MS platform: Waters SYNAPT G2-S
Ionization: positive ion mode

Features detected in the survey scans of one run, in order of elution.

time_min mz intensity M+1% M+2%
7.55 497.272 1.3e3 - -
7.55 531.254 9.7e2 - -
7.55 581.326 9.7e2 - -
7.55 495.290 8.3e2 - -
7.55 433.184 7.1e2 - -
7.55 245.226 7.1e2 - -
7.55 511.262 3.8e2 - -
7.61 350.254 3.0e3 31 -
7.61 403.209 1.9e3 - -
7.61 293.207 1.6e3 - -
7.61 423.199 6.9e2 - -
7.61 399.215 6.2e2 - -
7.61 423.237 5.9e2 - -
7.61 509.307 2.7e2 - -
7.67 505.276 2.2e3 - -
7.67 277.179 1.8e3 - -
7.67 517.277 1.4e3 - -
7.67 535.287 1.1e3 - -
7.67 317.137 1.1e3 - -
7.67 447.234 1.0e3 - -
7.67 507.291 8.8e2 - -
7.67 194.118 8.4e2 - -
7.67 447.271 4.9e2 - -
7.67 445.258 3.3e2 - -
7.67 220.935 2.7e2 - -
7.75 421.220 3.1e3 - -
7.75 443.202 1.1e3 - -
7.75 305.210 3.4e2 - -
7.75 221.115 3.2e2 - -
7.75 521.310 2.7e2 - -
7.81 258.280 3.5e3 - -
7.81 100.958 1.6e3 - -
7.81 117.960 6.9e2 - -
7.81 174.090 2.9e2 - -
7.88 285.204 1.8e3 - -
7.88 115.965 1.3e3 - -
7.88 265.143 2.1e2 - -
7.94 239.162 1.7e3 - -
7.94 385.179 8.9e2 - -
7.94 288.922 5.1e2 - -
